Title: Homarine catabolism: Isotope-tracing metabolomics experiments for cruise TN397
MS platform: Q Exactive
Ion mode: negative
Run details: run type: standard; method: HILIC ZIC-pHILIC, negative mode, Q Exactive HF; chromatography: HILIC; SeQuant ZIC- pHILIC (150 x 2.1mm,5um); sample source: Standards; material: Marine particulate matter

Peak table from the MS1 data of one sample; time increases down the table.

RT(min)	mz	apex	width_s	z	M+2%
21.21	153.0661	3.9e4	6	-	-
21.24	86.0236	5.3e5	22	-	-
21.24	283.2648	4.4e4	21	-	-
21.26	134.9810	2.0e5	81	-	-
21.26	61.9982	1.1e5	101	-	-
21.27	213.0738	6.1e4	6	-	-
21.27	69.0163	4.7e4	25	-	-
21.29	131.0435	5.1e4	13	-	-
21.30	61.0266	7.3e4	20	-	-
21.30	203.0573	5.1e4	19	-	-
21.32	172.0511	5.6e4	79	-	-
21.32	123.0384	5.4e4	42	-	-
21.32	182.0565	5.2e4	58	-	-
21.33	214.0813	6.4e4	7	-	-
21.35	219.0885	5.4e4	10	-	-
21.35	112.0506	5.1e4	9	-	-
21.35	230.1048	4.7e4	46	-	-
21.37	199.0735	3.9e4	20	-	-
21.38	96.9590	2.0e5	6	-	-
21.38	137.9397	1.3e5	107	-	-
21.38	78.9178	4.3e4	7	-	-
21.40	143.0355	7.2e4	26	-	-
21.40	99.0553	6.2e4	75	-	-
21.40	148.0621	5.6e4	33	-	-
21.40	232.0841	4.5e4	28	-	-
21.40	220.0838	4.3e4	7	-	-
21.41	107.0241	4.7e5	72	-	-
21.41	218.0682	4.8e4	12	-	-
21.41	108.0323	4.2e4	20	-	-
21.41	178.0730	4.1e4	8	-	-
21.43	61.0007	5.2e5	46	-	-
21.44	213.0737	5.7e4	7	-	-
21.46	225.0893	4.6e4	9	-	-
21.47	199.0622	5.6e4	61	-	-
21.47	146.0464	4.9e4	43	-	-
21.47	217.0729	4.9e4	25	-	-
21.47	137.0711	4.3e4	40	-	-
21.49	61.0366	8.0e4	27	-	-
21.50	249.9705	5.1e4	9	-	-
21.50	122.0714	5.0e4	36	-	-
21.50	180.0410	4.1e4	22	-	-
21.52	102.0267	4.5e4	26	-	-
21.52	88.0393	4.1e4	10	-	-
21.54	272.9249	4.1e4	17	-	-
21.55	91.0210	1.9e5	97	-	-
21.57	115.0058	5.7e4	25	-	-
21.57	192.0774	4.6e4	10	-	-
21.57	144.9746	4.4e4	8	-	-
21.57	112.0030	4.1e4	20	-	-
21.58	95.0240	5.1e5	15	-	-
21.58	61.0012	4.2e5	5	-	-
21.58	96.9687	2.9e5	239	-	-
21.58	112.9846	4.9e4	47	-	-
21.58	256.9466	3.9e4	12	-	-
21.60	94.0400	7.3e4	36	-	-
21.60	119.0479	4.3e4	29	-	-
21.60	83.0321	4.2e4	21	-	-
21.61	135.9442	3.0e5	126	-	-
21.61	185.0464	6.3e4	64	-	-
21.61	147.0556	5.2e4	45	-	-
21.61	135.0385	4.9e4	8	-	-
21.61	157.0113	4.7e4	33	-	-
21.61	230.1048	4.5e4	21	-	-
21.61	213.0889	4.3e4	8	-	-
21.64	156.9424	5.0e4	26	-	-
21.64	170.0466	4.0e4	6	-	-
21.64	219.0887	3.8e4	23	-	-
21.66	129.0912	1.0e5	79	-	-
21.68	109.9410	8.0e4	56	-	-
21.68	61.0270	7.2e4	22	-	-
21.68	214.0800	6.3e4	21	-	-
21.68	220.0838	4.7e4	40	-	-
21.68	93.0003	4.5e4	106	-	-
21.68	171.1385	4.5e4	45	-	-
21.68	123.0667	3.9e4	11	-	-
21.69	68.0243	5.6e4	7	-	-
21.74	108.0193	3.8e5	179	-	-
21.77	143.0705	4.0e4	10	-	-
21.78	176.0825	5.9e4	38	-	-
21.78	155.0356	5.8e4	44	-	-
21.78	244.0845	4.6e4	9	-	-
21.78	88.0393	4.4e4	21	-	-
21.78	241.0845	4.2e4	30	-	-
21.78	153.0662	4.0e4	20	-	-
21.78	240.0896	3.9e4	7	-	-
21.80	121.0510	5.0e5	175	1	-
21.80	203.0573	6.0e4	21	-	-
21.80	249.9706	4.7e4	31	-	-
21.80	119.0435	4.6e4	22	-	-
21.80	213.0894	4.1e4	11	-	-
21.80	189.0414	4.0e4	12	-	-
21.80	96.0318	3.9e4	7	-	-
21.85	94.0399	6.2e4	13	-	-
21.85	213.0735	5.5e4	16	-	-
21.85	122.0238	5.4e4	27	-	-
21.85	158.0546	4.3e4	7	-	-
21.85	174.9405	4.3e4	21	-	-
21.86	108.0387	1.3e5	22	-	-
21.86	167.0569	5.9e4	55	-	-
21.86	225.0893	5.1e4	62	-	-
